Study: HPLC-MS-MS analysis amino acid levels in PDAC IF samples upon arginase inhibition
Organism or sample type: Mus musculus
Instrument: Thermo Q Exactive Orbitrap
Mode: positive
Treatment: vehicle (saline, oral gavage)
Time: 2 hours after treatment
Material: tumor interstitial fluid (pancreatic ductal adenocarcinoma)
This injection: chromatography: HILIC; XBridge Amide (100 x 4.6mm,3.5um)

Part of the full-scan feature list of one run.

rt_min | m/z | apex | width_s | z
7.59 | 409.1821 | 4.2e4 | 21 | -
7.61 | 237.9784 | 5.3e5 | 24 | -
7.61 | 216.0538 | 4.6e5 | 8 | -
7.61 | 202.9689 | 4.5e5 | 20 | -
7.61 | 199.0009 | 4.2e5 | 30 | -
7.61 | 222.0707 | 4.0e5 | 8 | -
7.61 | 257.0804 | 3.8e5 | 10 | -
7.61 | 183.0612 | 3.3e5 | 31 | -
7.61 | 176.1478 | 3.1e5 | 8 | -
7.61 | 206.0770 | 2.6e5 | 31 | -
7.61 | 298.0566 | 2.6e5 | 7 | -
7.61 | 186.9950 | 2.5e5 | 19 | -
7.61 | 245.1491 | 2.3e5 | 21 | -
7.61 | 238.0446 | 2.3e5 | 6 | -
7.61 | 182.0576 | 2.2e5 | 8 | -
7.61 | 184.0451 | 1.8e5 | 33 | -
7.61 | 240.1087 | 1.8e5 | 11 | -
7.61 | 314.0306 | 1.6e5 | 7 | -
7.61 | 240.0651 | 1.6e5 | 31 | -
7.61 | 276.0748 | 1.5e5 | 7 | -
7.61 | 122.9642 | 1.5e5 | 19 | -
7.61 | 364.2445 | 1.5e5 | 7 | -
7.61 | 166.1070 | 1.4e5 | 8 | -
7.61 | 218.0333 | 1.4e5 | 28 | -
7.61 | 244.1110 | 1.4e5 | 8 | -
7.61 | 181.0943 | 1.1e5 | 7 | -
7.61 | 141.0050 | 9.8e4 | 21 | -
7.61 | 111.0589 | 9.2e4 | 8 | -
7.61 | 175.0010 | 8.4e4 | 48 | -
7.61 | 300.9458 | 7.4e4 | 8 | -
7.61 | 220.9410 | 7.0e4 | 16 | -
7.61 | 284.9716 | 7.0e4 | 10 | -
7.61 | 321.1298 | 4.3e4 | 11 | -
7.63 | 218.9428 | 4.2e5 | 20 | -
7.63 | 118.0398 | 4.0e5 | 4 | -
7.63 | 278.9550 | 3.9e5 | 17 | -
7.63 | 262.9813 | 1.8e5 | 19 | -
7.63 | 152.0703 | 9.8e4 | 37 | -
7.63 | 214.0004 | 9.8e4 | 7 | -
7.63 | 192.0240 | 6.8e4 | 7 | -
